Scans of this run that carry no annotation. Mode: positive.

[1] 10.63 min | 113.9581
90.9409 (785) 95.0129 (97) 100.9355 (52) 108.9542 (55)
109.0069 (84) 113.9580 (1000)

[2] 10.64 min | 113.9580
89.9990 (80) 90.9402 (1000) 92.9438 (76) 99.0001 (116)
100.9357 (222) 108.0056 (98) 108.9515 (389) 113.9573 (571)

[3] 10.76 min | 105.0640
79.0461 (104) 80.0453 (64) 103.0485 (135) 105.0632 (1000)

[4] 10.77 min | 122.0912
79.0474 (112) 88.0179 (80) 90.9397 (25) 99.9359 (49)
103.0525 (59) 105.0631 (1000) 106.0667 (65) 113.9546 (42)
122.0903 (219)

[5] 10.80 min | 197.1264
98.0549 (72) 99.0540 (38) 112.9593 (48) 113.0807 (54)
124.1106 (163) 131.9963 (70) 138.0490 (38) 140.9484 (52)
141.1319 (40) 154.0665 (58) 155.0635 (58) 157.0952 (46)
169.1298 (125) 170.1375 (86) 172.9768 (32) 186.0544 (46)
197.1259 (1000)

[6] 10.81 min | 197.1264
84.0719 (27) 84.9508 (18) 90.9436 (18) 98.0496 (28)
100.0673 (21) 124.1120 (16) 135.0817 (25) 141.1351 (26)
144.8971 (14) 153.9557 (20) 154.0685 (48) 155.0775 (26)
158.0358 (21) 169.1274 (116) 170.1353 (48) 171.9778 (26)
172.9516 (33) 172.9837 (28) 174.0338 (32) 176.9782 (25)
182.0983 (31) 197.1264 (1000)

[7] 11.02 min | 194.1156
96.9906 (72) 97.0503 (173) 98.0438 (72) 102.9417 (143)
106.0582 (110) 120.9932 (127) 135.0367 (207) 139.0597 (127)
142.9933 (131) 144.9777 (84) 161.0804 (76) 164.9785 (80)
168.9821 (148) 169.9760 (127) 179.9873 (118) 194.1137 (1000)

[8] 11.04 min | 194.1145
119.9426 (155) 121.0213 (128) 125.0664 (114) 134.9796 (110)
135.0379 (279) 136.0446 (178) 138.9268 (146) 141.9239 (164)
158.9835 (164) 170.9702 (192) 176.0344 (105) 180.9612 (119)
194.1149 (1000)

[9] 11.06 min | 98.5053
86.9979 (1000) 87.0416 (115) 95.0059 (103) 96.0011 (732)
96.0263 (53) 96.0472 (152)

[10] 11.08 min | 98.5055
82.9869 (103) 86.0105 (157) 86.9964 (1000) 90.9420 (74)
95.0031 (165) 96.0015 (624)

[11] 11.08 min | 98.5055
77.9913 (116) 86.9968 (624) 87.0173 (34) 96.0029 (1000)
96.9902 (86)

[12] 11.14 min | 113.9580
90.9408 (616) 91.9366 (46) 99.0000 (84) 100.0079 (87)
100.9376 (217) 108.9526 (197) 113.9579 (1000)

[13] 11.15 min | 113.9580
90.9410 (626) 91.9409 (52) 100.9365 (104) 108.9541 (89)
109.9526 (100) 113.9575 (1000)

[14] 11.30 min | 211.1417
84.9528 (20) 86.0885 (100) 98.0507 (32) 99.0822 (24)
112.0218 (27) 113.0113 (20) 123.0871 (22) 127.0822 (22)
131.9300 (28) 138.1295 (39) 143.9930 (21) 152.0566 (31)
154.0737 (32) 155.1544 (22) 169.0655 (24) 176.9466 (24)
178.0704 (20) 183.1487 (78) 194.1135 (19) 195.0010 (28)
198.0706 (23) 211.1421 (1000)

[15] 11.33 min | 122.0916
79.0479 (83) 105.0640 (1000) 106.0695 (22) 122.0923 (313)

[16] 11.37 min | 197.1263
74.9237 (22) 98.0512 (22) 109.0223 (44) 111.9309 (27)
114.0711 (27) 124.1025 (31) 128.0207 (31) 137.9579 (25)
141.1354 (26) 143.9702 (31) 145.0432 (40) 151.0473 (49)
153.1279 (20) 154.0670 (79) 155.0690 (23) 161.0918 (28)
167.9700 (17) 169.1271 (119) 175.9620 (39) 180.0776 (20)
182.0762 (33) 197.1261 (1000)

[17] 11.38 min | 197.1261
97.0562 (25) 98.0525 (108) 100.0672 (40) 128.0320 (24)
133.9636 (30) 140.0470 (49) 141.0477 (36) 141.1310 (59)
152.0829 (29) 154.0690 (61) 155.1043 (25) 156.9609 (30)
169.1222 (30) 172.9966 (29) 178.0054 (37) 180.0961 (34)
192.9845 (37) 197.1277 (1000)

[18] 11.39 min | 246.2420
85.0930 (69) 88.0656 (45) 98.0548 (64) 106.0796 (59)
120.0716 (45) 154.0736 (47) 174.1194 (73) 198.9527 (40)
199.0617 (90) 199.1795 (59) 202.9977 (31) 204.9886 (71)
205.0106 (73) 240.9341 (33) 246.2442 (1000)

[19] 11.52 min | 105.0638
79.0444 (157) 95.0426 (40) 103.0472 (42) 105.0642 (1000)

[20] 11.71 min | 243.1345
120.0751 (306) 134.0674 (64) 180.9803 (53) 202.8604 (39)
224.1678 (42) 243.1360 (1000)

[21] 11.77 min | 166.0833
91.0487 (82) 97.0592 (159) 103.0471 (190) 120.0745 (1000)
121.0752 (91) 122.0534 (78) 124.0792 (47) 131.0471 (103)
139.1134 (121) 149.9384 (82)

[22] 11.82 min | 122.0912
79.0454 (161) 80.9382 (34) 103.0496 (45) 105.0371 (42)
105.0631 (1000) 122.0905 (300)

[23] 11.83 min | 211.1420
86.0875 (114) 93.0656 (23) 98.0530 (57) 109.0728 (28)
109.0961 (24) 138.1221 (28) 149.0925 (14) 154.0696 (21)
155.1496 (41) 167.1186 (22) 171.1105 (24) 183.1385 (49)
211.1423 (1000)

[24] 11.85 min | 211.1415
86.0889 (186) 98.0526 (101) 100.0319 (39) 112.0695 (42)
138.1179 (24) 154.0737 (64) 156.0349 (41) 169.0750 (31)
183.1455 (31) 184.1463 (31) 185.1675 (42) 211.1411 (1000)

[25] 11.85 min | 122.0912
79.1360 (40) 105.0624 (1000) 106.0669 (178) 122.0905 (229)

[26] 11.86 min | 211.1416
86.0878 (104) 91.0478 (52) 98.0533 (178) 112.0216 (56)
114.0842 (34) 126.1206 (50) 139.1261 (32) 166.1123 (44)
183.1339 (36) 211.1413 (1000)

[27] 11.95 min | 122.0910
93.0443 (87) 94.0514 (71) 105.0654 (1000) 106.0665 (111)
106.8999 (55) 122.0909 (260)

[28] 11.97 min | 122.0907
79.0466 (100) 103.0484 (89) 105.0637 (1000) 105.1360 (29)
106.0664 (65) 122.0935 (272)

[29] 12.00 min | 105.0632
79.0482 (67) 86.0598 (35) 103.0470 (156) 105.0638 (1000)

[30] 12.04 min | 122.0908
95.0350 (63) 103.0462 (162) 105.0634 (1000) 106.0696 (162)
122.0919 (311)

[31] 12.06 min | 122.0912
79.0476 (36) 105.0627 (1000) 122.0907 (347)

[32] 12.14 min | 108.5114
86.9982 (1000) 94.0202 (148) 96.0032 (329) 104.9869 (168)
105.0045 (174)

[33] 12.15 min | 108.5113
85.9987 (273) 86.9969 (1000) 94.9358 (55) 96.0026 (907)
97.0003 (129) 97.9426 (71) 100.9361 (96) 102.9495 (61)
105.0102 (164)

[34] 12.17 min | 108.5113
76.9919 (50) 85.9976 (101) 86.9966 (1000) 87.0332 (34)
91.0479 (21) 95.0068 (113) 95.9710 (46) 96.0016 (970)
97.0063 (94) 98.0029 (43) 106.0090 (55)

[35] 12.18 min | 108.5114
77.9916 (63) 83.9880 (59) 85.9991 (54) 86.9964 (739)
90.8976 (33) 90.9406 (46) 95.0044 (48) 95.8998 (59)
96.0028 (1000) 97.0032 (98) 97.9964 (89) 99.0142 (91)
105.0086 (170)

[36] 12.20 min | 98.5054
76.9920 (65) 79.9881 (72) 82.9904 (86) 85.9988 (72)
86.9562 (31) 86.9975 (710) 87.0349 (82) 87.9976 (29)
90.9385 (103) 95.0088 (108) 96.0022 (1000) 96.0360 (43)
96.8665 (34) 97.0024 (451)

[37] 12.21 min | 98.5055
85.9985 (41) 86.9968 (772) 87.9972 (56) 90.9415 (69)
91.9915 (56) 93.0017 (62) 96.0026 (1000) 97.0023 (409)

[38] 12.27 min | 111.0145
86.9971 (1000) 87.9975 (257) 93.0012 (32) 96.0024 (803)
97.0026 (419) 97.9998 (35) 99.0057 (130) 99.9412 (39)
105.0087 (72) 106.0086 (258) 107.0066 (55) 109.0110 (27)

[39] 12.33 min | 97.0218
83.9930 (31) 86.9971 (1000) 95.0060 (154)

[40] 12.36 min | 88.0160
84.4989 (305) 85.9997 (1000)

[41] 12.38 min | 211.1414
84.9527 (84) 86.0892 (127) 87.0848 (127) 98.0548 (100)
114.0853 (167) 120.9695 (84) 125.9762 (84) 138.1186 (47)
143.9942 (74) 149.9354 (67) 152.9065 (74) 154.0694 (107)
167.0738 (37) 168.9408 (87) 183.1491 (67) 186.9226 (67)
191.9998 (77) 192.0982 (80) 194.1098 (57) 198.0043 (74)
205.0112 (90) 211.1413 (1000)

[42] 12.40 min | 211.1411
86.0857 (154) 98.9799 (55) 114.0852 (178) 125.9803 (51)
130.9986 (39) 131.9282 (34) 136.9308 (53) 149.9357 (39)
150.9369 (67) 154.0695 (140) 154.9942 (94) 157.0731 (36)
161.0107 (72) 170.9602 (70) 182.0915 (53) 182.9489 (39)
190.9671 (34) 194.1153 (48) 199.0348 (53) 201.0036 (70)
211.1386 (1000)

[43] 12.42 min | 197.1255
81.0234 (143) 127.9260 (73) 139.9721 (86) 153.9659 (57)
154.0730 (171) 157.0943 (135) 165.0622 (90) 173.0730 (135)
174.9706 (131) 185.0998 (90) 195.0268 (73) 197.1256 (1000)

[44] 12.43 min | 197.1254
74.9224 (96) 101.9756 (92) 102.9622 (77) 115.9443 (50)
124.1073 (73) 137.0328 (135) 141.1324 (165) 149.1114 (58)
152.0902 (123) 154.0683 (215) 154.9633 (96) 155.0799 (58)
156.8851 (65) 169.1307 (142) 172.9767 (123) 174.9882 (77)
185.9628 (42) 190.9504 (58) 192.9941 (169) 197.1259 (1000)

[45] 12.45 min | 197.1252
74.9274 (97) 98.0600 (35) 113.9366 (43) 115.9519 (114)
116.9220 (41) 135.0751 (74) 137.0438 (54) 141.1312 (58)
145.9198 (35) 146.0201 (54) 153.0583 (47) 154.0595 (54)
154.9592 (50) 162.9858 (43) 169.1238 (39) 170.1359 (48)
176.0175 (31) 182.0674 (66) 186.9920 (48) 190.9575 (35)
194.9732 (58) 197.1240 (1000)

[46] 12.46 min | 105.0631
104.0625 (49) 104.0847 (133) 104.0987 (84) 105.0630 (1000)

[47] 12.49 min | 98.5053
77.9899 (103) 79.0080 (107) 85.9989 (134) 86.9963 (1000)
88.0216 (165) 95.0015 (123) 96.0022 (900)

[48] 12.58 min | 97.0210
77.9952 (168) 85.7157 (148) 86.9959 (1000) 94.5170 (112)

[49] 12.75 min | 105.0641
79.0482 (123) 100.0110 (61) 105.0641 (1000)

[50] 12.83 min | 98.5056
86.9959 (1000) 87.1104 (51) 90.9402 (109)

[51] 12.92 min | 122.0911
103.0407 (24) 105.0637 (1000) 106.0672 (152) 110.0077 (58)
110.0321 (34) 122.0908 (299)

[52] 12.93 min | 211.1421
86.0891 (114) 87.0913 (54) 98.0536 (77) 114.0882 (50)
138.1268 (89) 143.9947 (54) 150.0864 (54) 154.0685 (137)
155.1505 (56) 183.1478 (162) 186.9568 (23) 193.0779 (46)
211.1426 (1000)

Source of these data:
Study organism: Homo sapiens
Instrument: maXis
Study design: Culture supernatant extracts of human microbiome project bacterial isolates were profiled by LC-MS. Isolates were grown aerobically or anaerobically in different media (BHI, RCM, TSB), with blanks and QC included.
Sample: material: culture supernatant; strain: Staphylococcus epidermidis NIHLM003; extract: SPE, 100% methanol elution; medium: tryptic soy broth; method: C18 reverse phase, positive ESI, maXis Impact HD; setting: aerobic
Dataset: HMP cultures full set
